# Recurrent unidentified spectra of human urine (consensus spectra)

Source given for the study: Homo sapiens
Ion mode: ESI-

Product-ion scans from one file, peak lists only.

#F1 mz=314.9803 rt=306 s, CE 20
ms2 = [(96.9600, 3), (113.0243, 3), (139.0399, 1), (167.0349, 25), (203.0020, 4), (224.9840, 2), (235.0614, 2), (246.9920, 100), (247.9953, 1), (268.9741, 6)]

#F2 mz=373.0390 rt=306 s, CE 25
ms2 = [(96.9592, 100), (272.8279, 2), (274.8240, 14)]

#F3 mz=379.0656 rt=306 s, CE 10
ms2 = [(379.0648, 100), (379.1596, 4)]

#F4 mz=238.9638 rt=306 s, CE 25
ms2 = [(79.9572, 12), (108.0216, 13), (118.9419, 2), (149.0219, 1), (156.9964, 1), (158.9923, 1), (160.0403, 2), (171.9836, 10), (172.9914, 100), (194.9734, 28), (212.9840, 10), (238.9634, 50)]

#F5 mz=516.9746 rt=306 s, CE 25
ms2 = [(96.9599, 2), (167.0349, 11), (203.0020, 2), (246.9920, 100), (268.9740, 13)]

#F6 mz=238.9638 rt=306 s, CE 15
ms2 = [(79.9572, 1), (172.9914, 18), (194.9734, 2), (212.9840, 1), (238.9634, 100)]

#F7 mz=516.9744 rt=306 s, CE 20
ms2 = [(167.0348, 3), (246.9919, 100), (268.9740, 10), (437.0164, 3), (516.9736, 3)]

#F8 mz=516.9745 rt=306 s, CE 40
ms2 = [(79.9572, 5), (96.9599, 10), (123.0450, 3), (152.0113, 3), (167.0349, 100), (203.0020, 8), (209.9605, 2), (224.9840, 8), (246.9920, 38), (268.9740, 9)]

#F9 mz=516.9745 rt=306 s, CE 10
ms2 = [(246.9919, 66), (268.9739, 2), (437.0162, 6), (516.9731, 100)]

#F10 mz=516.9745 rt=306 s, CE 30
ms2 = [(79.9572, 1), (96.9600, 4), (167.0349, 35), (203.0020, 5), (224.9840, 2), (246.9920, 100), (268.9740, 16)]

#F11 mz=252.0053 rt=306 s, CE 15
ms2 = [(100.0039, 4), (150.0560, 3), (194.0459, 100), (216.0279, 10), (235.9775, 1), (252.0049, 27)]

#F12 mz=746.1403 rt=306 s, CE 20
ms2 = [(79.9552, 1), (96.9582, 100), (113.0225, 5), (182.0261, 2), (269.0586, 3), (476.0699, 1), (648.1695, 2)]

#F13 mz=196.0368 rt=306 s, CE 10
ms2 = [(162.0195, 1), (168.0652, 3), (196.0363, 100)]

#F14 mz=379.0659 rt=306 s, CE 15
ms2 = [(113.0243, 1), (203.0326, 1), (335.0752, 2), (379.0650, 100)]

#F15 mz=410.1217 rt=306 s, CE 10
ms2 = [(113.0240, 1), (175.0245, 1), (247.0392, 1), (410.1207, 100)]

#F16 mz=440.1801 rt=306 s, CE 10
ms2 = [(175.0242, 1), (265.0026, 2), (304.9143, 1), (339.1313, 1), (373.1139, 2), (394.0458, 1), (395.0302, 2), (395.0958, 4), (396.1521, 5), (440.1788, 100)]

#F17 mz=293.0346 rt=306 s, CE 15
ms2 = [(170.9968, 2), (213.0406, 2), (213.0769, 6), (293.0339, 100)]

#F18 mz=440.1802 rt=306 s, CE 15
ms2 = [(113.0242, 6), (175.0251, 2), (265.0027, 6), (278.9053, 1), (302.9252, 1), (304.9148, 2), (321.1204, 5), (326.0579, 1), (335.0756, 3), (339.1315, 6), (350.8900, 1), (351.0368, 1), (373.1142, 11), (394.0750, 1), (395.0303, 12), (395.0959, 10), (396.1528, 33), (413.0400, 2), (440.1790, 100)]

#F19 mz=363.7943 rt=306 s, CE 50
ms2 = [(79.9562, 1), (85.0281, 2), (96.9590, 12), (99.9246, 2), (113.0230, 1), (116.9273, 1), (152.8936, 2), (152.9165, 9), (163.8868, 6), (164.8941, 2), (168.8890, 7), (179.8817, 100), (180.8818, 10), (181.8974, 5), (185.8913, 3), (188.8571, 2), (212.8777, 1), (218.8662, 3), (219.8752, 5), (232.8737, 2), (243.8438, 56), (244.8432, 6), (247.8379, 2), (266.8332, 1), (274.8243, 4), (283.8363, 10), (284.8363, 1), (288.8313, 2)]

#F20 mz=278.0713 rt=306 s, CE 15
ms2 = [(124.0073, 1), (198.0492, 1), (278.0707, 100)]

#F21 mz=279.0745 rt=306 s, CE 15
ms2 = [(124.0072, 1), (279.0736, 100)]

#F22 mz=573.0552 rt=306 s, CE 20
ms2 = [(167.0349, 4), (246.9919, 100), (247.9951, 1)]

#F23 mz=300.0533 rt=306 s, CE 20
ms2 = [(149.9865, 1), (157.0505, 1), (211.8611, 1), (212.8622, 1), (256.0628, 2), (282.0420, 1), (284.9727, 2), (300.0526, 100)]

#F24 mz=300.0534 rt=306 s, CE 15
ms2 = [(157.0506, 1), (284.9728, 1), (300.0526, 100)]

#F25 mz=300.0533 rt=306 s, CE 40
ms2 = [(79.9572, 6), (80.9650, 2), (94.9808, 4), (102.9470, 6), (106.9807, 4), (108.0818, 1), (109.0658, 1), (124.0073, 18), (143.9736, 1), (144.9450, 10), (149.9866, 100), (152.8780, 1), (165.0431, 1), (173.9842, 12), (180.9125, 2), (187.9999, 5), (210.0208, 1), (221.0820, 1), (223.9433, 1), (228.0313, 3), (239.9748, 1), (254.0107, 4), (256.0627, 31), (282.0422, 2), (300.0527, 31)]

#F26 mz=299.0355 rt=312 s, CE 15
ms2 = [(158.0610, 1), (219.0777, 2), (225.0104, 1), (238.0182, 5), (299.0346, 100)]

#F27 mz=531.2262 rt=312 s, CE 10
ms2 = [(410.2048, 2), (444.1927, 1), (531.2245, 100)]

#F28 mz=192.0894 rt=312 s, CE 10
ms2 = [(191.9744, 1), (192.0527, 3), (192.0676, 2), (192.0891, 100)]

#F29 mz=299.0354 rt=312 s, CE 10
ms2 = [(238.0183, 1), (299.0346, 100)]

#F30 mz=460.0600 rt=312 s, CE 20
ms2 = [(96.9590, 100), (218.9039, 1), (362.8123, 1), (398.8089, 2)]
